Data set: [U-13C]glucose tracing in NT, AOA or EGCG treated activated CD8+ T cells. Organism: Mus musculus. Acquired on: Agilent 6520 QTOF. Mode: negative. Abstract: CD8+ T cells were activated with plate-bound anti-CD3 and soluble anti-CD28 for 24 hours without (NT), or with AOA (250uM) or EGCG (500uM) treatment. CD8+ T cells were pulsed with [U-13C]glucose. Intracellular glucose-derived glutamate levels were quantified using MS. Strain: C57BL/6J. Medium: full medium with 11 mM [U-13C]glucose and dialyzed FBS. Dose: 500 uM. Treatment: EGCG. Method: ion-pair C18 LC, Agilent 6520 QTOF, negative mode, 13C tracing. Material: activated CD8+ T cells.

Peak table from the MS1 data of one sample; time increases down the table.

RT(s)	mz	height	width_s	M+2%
210	251.002	2.1e3	4	-
210	134.052	1.6e3	19	-
210	187.043	1.5e3	3	-
210	547.020	1.4e3	27	-
210	211.000	1.5e3	3	-
210	545.017	1.3e3	8	-
210	507.013	1.3e3	5	-
210	201.002	1.2e3	5	-
211	309.002	3.4e3	1	-
211	535.013	1.3e3	13	-
211	162.062	1.2e3	8	-
211	393.009	1.9e3	24	-
211	295.012	2.4e3	8	-
211	231.006	2.1e3	3	-
211	389.009	1.9e3	6	-
211	275.003	1.9e3	7	-
211	311.007	1.8e3	14	-
211	283.008	1.8e3	2	-
211	447.017	1.6e3	2	-
211	135.008	1.3e3	3	-
211	525.018	1.2e3	5	-
211	265.147	1.1e3	7	-
211	223.003	2.0e3	3	-
211	451.018	1.6e3	1	-
211	238.999	1.6e3	6	-
212	349.007	2.3e3	4	-
212	205.014	2.1e3	1	-
212	327.004	1.9e3	3	-
212	133.008	1.7e3	11	-
212	347.006	1.7e3	5	-
212	140.997	1.1e3	11	-
212	437.014	2.3e3	24	-
212	363.014	2.1e3	11	-
212	475.014	1.6e3	12	-
212	271.011	1.5e3	6	-
212	493.014	1.5e3	10	-
212	387.012	2.1e3	15	-
212	403.007	1.6e3	4	-
212	261.037	1.6e3	2	-
212	531.005	1.5e3	8	-
212	559.021	1.3e3	23	-
212	630.981	1.2e3	1	-
212	295.017	2.5e3	2	-
212	463.015	2.0e3	26	-
212	283.004	1.9e3	2	-
212	173.023	1.2e3	2	-
212	171.041	1.1e3	3	-
212	497.018	1.5e3	31	-
212	447.016	1.4e3	5	-
212	511.017	1.3e3	4	-
213	365.009	2.3e3	5	-
213	219.001	2.2e3	5	-
213	253.002	2.1e3	2	-
213	333.011	2.0e3	8	-
213	369.013	1.8e3	1	-
213	263.006	1.7e3	3	-
213	278.998	1.5e3	3	-
213	186.999	1.5e3	3	-
213	485.016	1.4e3	17	-
213	479.017	1.3e3	7	-
213	529.021	1.3e3	5	-
213	210.999	1.2e3	1	-
213	237.001	2.1e3	16	-
213	189.034	1.7e3	8	-
213	332.095	1.2e3	6	-
213	309.000	3.2e3	3	-
213	435.010	1.9e3	19	-
213	457.013	1.6e3	7	-
213	225.002	1.6e3	1	-
213	521.012	1.3e3	23	-
213	537.013	1.3e3	3	-
213	165.008	1.2e3	3	-
213	192.995	2.0e3	3	-
213	449.014	1.9e3	7	-
213	315.008	1.8e3	15	-
213	191.007	1.8e3	4	-
213	247.056	1.5e3	5	-
213	135.006	1.2e3	3	-
214	433.012	1.9e3	4	-
214	530.998	1.7e3	2	-
214	313.013	1.6e3	2	-
214	281.096	2.5e3	9	-
214	445.018	1.9e3	16	-
214	541.018	1.4e3	4	-
214	567.019	1.2e3	27	-
214	553.018	1.1e3	7	-
214	299.014	2.9e3	20	-
214	307.001	2.4e3	1	-
214	273.010	2.4e3	6	-
214	308.115	1.9e3	12	-
214	357.008	1.8e3	2	-
214	451.018	1.5e3	2	-
214	419.016	2.0e3	22	-
214	345.009	1.9e3	9	-
214	385.009	1.9e3	14	-
214	495.015	1.6e3	4	-
214	557.026	1.2e3	4	-
215	162.997	2.9e3	12	-
215	335.001	2.4e3	3	-
215	231.010	1.8e3	3	-
215	483.011	1.4e3	3	-
215	507.014	1.3e3	1	-
215	160.058	1.2e3	18	-
215	175.020	2.4e3	6	-
215	170.995	2.4e3	3	-
215	219.105	1.8e3	10	-
215	303.008	1.8e3	15	-
215	213.007	2.2e3	2	-
215	513.017	1.7e3	32	-
215	509.018	1.5e3	19	-
215	173.022	1.3e3	3	-
215	503.016	1.2e3	5	-
215	401.013	2.2e3	5	-
215	441.013	1.9e3	10	-
215	403.012	1.8e3	16	-
215	329.004	1.7e3	4	-
215	365.013	1.6e3	8	-
215	88.009	1.3e3	13	-
216	305.014	2.1e3	1	-
216	515.020	1.6e3	25	-
216	489.014	1.6e3	10	-
216	473.010	1.5e3	3	-
216	168.996	1.3e3	10	-
216	349.011	2.3e3	5	-
216	321.007	1.9e3	3	-
216	360.176	1.6e3	24	-
216	459.016	1.6e3	17	-
216	461.015	1.5e3	9	-
216	217.019	2.4e3	10	-
216	417.011	1.9e3	6	-
216	283.007	1.9e3	11	-
216	519.018	1.4e3	10	-
216	483.016	1.3e3	8	-
216	521.017	1.3e3	5	-
216	539.014	1.3e3	6	-
216	225.002	1.9e3	10	-
216	329.009	1.5e3	2	-
216	227.966	1.4e3	2	-
216	233.029	1.1e3	4	-
217	267.008	3.7e3	33	-
217	172.042	2.5e3	28	-
217	323.010	2.5e3	20	-
217	252.998	2.4e3	13	-
217	263.008	1.7e3	2	-
217	274.999	1.5e3	4	-
217	491.017	1.5e3	3	-
217	219.005	1.9e3	4	-
217	289.008	1.8e3	1	-
217	103.003	1.6e3	17	-
217	433.015	1.6e3	4	-
217	271.006	1.6e3	5	-
217	278.997	1.6e3	3	-
217	264.012	1.1e3	3	-
217	493.014	1.4e3	1	-
217	260.045	1.2e3	5	-
217	131.032	1.6e3	3	-
218	153.002	2.2e3	11	-
218	467.009	1.7e3	8	-
218	409.007	1.7e3	2	-
218	305.013	2.1e3	4	-
218	347.011	1.5e3	4	-
218	397.010	1.6e3	14	-
218	207.007	1.3e3	14	-
218	201.001	1.1e3	2	-
218	170.993	2.4e3	6	-
218	355.007	2.2e3	3	-
218	413.014	1.9e3	8	-
218	189.038	1.5e3	4	-
218	247.004	1.4e3	3	-
218	447.016	1.4e3	3	-
218	216.047	1.1e3	3	-
219	273.008	2.2e3	1	-
219	251.005	1.8e3	8	-
219	265.006	1.6e3	3	-
219	487.016	1.6e3	14	-
219	475.012	1.5e3	9	-
219	499.015	1.4e3	6	-
219	327.008	1.7e3	2	-
219	343.010	1.6e3	2	-
219	203.003	2.3e3	2	-
219	301.009	2.0e3	9	-
219	287.010	1.7e3	2	-
219	173.024	1.4e3	2	-
219	465.023	1.3e3	2	-
219	180.998	1.6e3	2	-
219	439.017	1.3e3	2	-
219	543.020	1.3e3	1	-
219	541.024	1.1e3	8	-
220	217.023	2.6e3	2	-
220	321.010	1.7e3	18	-
220	489.019	1.3e3	4	-
220	417.008	2.2e3	4	-
220	363.018	2.0e3	2	-
220	479.018	1.6e3	5	-
220	255.009	1.4e3	3	-
220	537.018	1.4e3	12	-
220	243.000	1.4e3	2	-
220	238.997	1.3e3	3	-
220	545.026	1.1e3	2	-
220	273.013	2.1e3	3	-
220	281.008	1.7e3	2	-
220	375.005	1.7e3	5	-
220	369.009	2.1e3	8	-
220	505.020	1.3e3	7	-
221	331.012	2.6e3	5	-
221	367.006	2.4e3	29	-
221	311.016	2.1e3	2	-
221	220.999	1.9e3	8	-
221	425.013	1.8e3	8	-
221	231.010	1.5e3	3	-
221	523.020	1.4e3	25	-
221	493.019	1.3e3	4	-
221	289.008	1.7e3	6	-
221	429.014	1.5e3	6	-
221	371.014	1.3e3	3	-
221	185.006	3.6e3	20	-
221	349.013	2.4e3	4	-
221	291.005	2.4e3	1	-
221	335.003	2.1e3	6	-
221	313.013	1.6e3	7	-
221	479.016	1.4e3	5	-
221	210.998	1.6e3	8	-
221	441.017	1.6e3	8	-
221	507.017	1.3e3	8	-
221	539.019	1.2e3	6	-
222	265.001	1.6e3	2	-
222	173.029	1.4e3	1	-
222	549.017	1.3e3	13	-
222	114.994	3.1e3	9	-
222	457.017	1.8e3	7	-
222	218.998	1.8e3	7	-
222	409.011	1.8e3	17	-
222	581.002	1.3e3	11	-
222	275.000	1.6e3	7	-
222	553.019	1.1e3	4	-
222	277.003	2.2e3	4	-
222	415.014	1.8e3	17	-
222	325.007	1.7e3	1	-
222	529.021	1.5e3	16	-
222	447.021	1.3e3	2	-
222	391.007	1.9e3	18	-
222	505.013	1.5e3	1	-
222	491.018	1.5e3	14	-
222	527.027	1.4e3	2	-
222	293.008	1.2e3	3	-
223	367.007	2.4e3	15	-
223	69.999	2.1e3	14	-
223	449.013	2.0e3	21	-
223	213.964	1.9e3	4	-
223	451.017	1.7e3	15	-
223	483.020	1.4e3	3	-
223	551.024	1.3e3	8	-
223	161.044	3.7e3	27	-
223	305.009	2.0e3	6	-
223	295.025	3.1e3	3	-
223	349.011	2.7e3	13	-
223	319.011	2.0e3	4	-
223	463.018	1.9e3	8	-
223	315.010	1.8e3	10	-
223	411.012	1.7e3	8	-
223	439.013	1.7e3	16	-
223	325.002	1.7e3	5	-
223	389.010	1.7e3	11	-
223	135.015	1.6e3	2	-
223	271.010	1.4e3	3	-
223	157.010	1.2e3	13	-
223	251.003	2.0e3	6	-
223	473.014	1.7e3	14	-
223	188.056	1.2e3	6	-
223	167.015	1.2e3	5	-
224	188.985	3.5e3	8	-
224	291.010	2.7e3	10	-
224	429.016	1.5e3	8	-
224	153.001	4.4e3	9	-
224	249.063	2.6e3	1	-
224	357.009	1.9e3	8	-
224	219.067	3.8e3	5	-
224	335.003	2.5e3	8	-
224	331.015	2.2e3	5	-
224	401.013	1.9e3	7	-
224	455.015	1.9e3	2	-
224	245.041	1.8e3	3	-
224	383.011	1.7e3	2	-
224	527.018	1.6e3	28	-
224	501.019	1.6e3	11	-
224	271.007	1.4e3	2	-
224	521.019	1.3e3	16	-
224	581.010	1.3e3	6	-
224	182.996	1.2e3	3	-
224	215.005	1.1e3	3	-
224	375.011	2.0e3	3	-
224	231.007	1.9e3	7	-
224	226.011	1.8e3	10	-
224	531.009	1.6e3	23	-
224	457.014	1.5e3	11	-
224	471.020	1.5e3	3	-
224	477.027	1.4e3	3	-
224	505.018	1.4e3	12	-
224	228.068	1.3e3	3	-
224	511.019	1.2e3	7	-
224	565.022	1.2e3	20	-
225	317.008	3.4e3	41	-
225	249.066	2.9e3	2	-
225	343.009	2.0e3	5	-
225	313.008	1.9e3	3	-
225	327.009	1.8e3	8	-
225	181.002	1.7e3	5	-
225	489.014	1.6e3	12	-
225	231.012	1.4e3	2	-
225	190.063	1.4e3	5	-
225	591.025	1.2e3	12	-
225	283.012	1.9e3	1	-
225	445.020	1.9e3	2	-
225	383.015	1.8e3	2	-
225	447.014	1.6e3	4	-
225	409.017	1.5e3	3	-
225	513.024	1.4e3	3	-
225	509.022	1.4e3	19	-
225	497.015	1.3e3	3	-
225	139.004	1.2e3	8	-
225	381.009	2.6e3	34	-
225	333.011	2.0e3	10	-
225	413.017	2.0e3	12	-
225	311.012	1.9e3	8	-
225	369.010	1.9e3	8	-
225	164.012	1.8e3	18	-
225	345.014	1.8e3	7	-
225	329.009	1.8e3	9	-
225	441.012	1.6e3	3	-
225	275.051	1.3e3	5	-
225	235.002	4.0e3	32	-
225	365.013	1.9e3	8	-
225	417.011	1.9e3	15	-
225	363.016	1.8e3	15	-
225	427.014	1.8e3	3	-
225	377.016	1.7e3	4	-
225	347.006	1.7e3	3	-
225	325.008	1.6e3	3	-
225	461.014	1.4e3	9	-
225	242.997	1.4e3	6	-
225	191.012	1.4e3	4	-
225	192.067	1.3e3	6	-
225	507.020	1.3e3	5	-
225	630.989	1.2e3	7	-
225	583.022	1.1e3	8	-
226	205.045	2.9e3	4	-
226	177.002	2.6e3	4	-
226	361.005	2.3e3	43	-
226	203.037	2.3e3	4	-
226	431.013	2.1e3	23	-
226	217.019	2.1e3	2	-
226	385.006	1.9e3	10	-
226	289.015	1.8e3	3	-
226	487.017	1.6e3	8	-
226	499.014	1.6e3	16	-
226	131.035	1.5e3	3	-
226	263.009	1.5e3	3	-
226	493.020	1.4e3	5	-
226	193.010	1.3e3	2	-
226	555.020	1.3e3	13	-
226	549.016	1.1e3	11	-
226	587.023	1.1e3	14	-
226	287.007	2.0e3	11	-
226	251.007	1.8e3	4	-
226	371.010	1.4e3	11	-
226	535.018	1.3e3	20	-
226	202.999	3.3e3	10	-
226	213.009	2.3e3	13	-
226	220.994	2.3e3	10	-
226	331.009	2.1e3	10	-
226	265.005	1.9e3	5	-
226	397.013	1.8e3	10	-
226	459.019	1.5e3	7	-
226	559.026	1.3e3	13	-
226	577.029	1.3e3	5	-
226	503.025	1.1e3	2	-
226	285.002	3.3e3	38	-
226	319.007	2.2e3	3	-
226	263.004	1.7e3	5	-
226	229.000	1.7e3	7	-
226	293.008	1.3e3	4	-
226	182.999	1.3e3	2	-
226	271.010	1.3e3	8	-
226	525.019	1.2e3	11	-
227	339.009	2.0e3	12	-
227	345.009	2.0e3	2	-
227	301.005	1.9e3	13	-
227	223.010	1.5e3	5	-
227	545.021	1.4e3	25	-
227	197.008	1.4e3	9	-
227	165.018	4.0e3	8	-
227	337.012	2.1e3	11	-
227	443.018	1.6e3	5	-
227	519.019	1.5e3	19	-
227	483.014	1.4e3	2	-
227	551.020	1.2e3	8	-
227	355.009	2.3e3	3	-
227	363.012	1.9e3	2	-
227	415.010	1.6e3	2	-
227	453.012	1.6e3	43	-
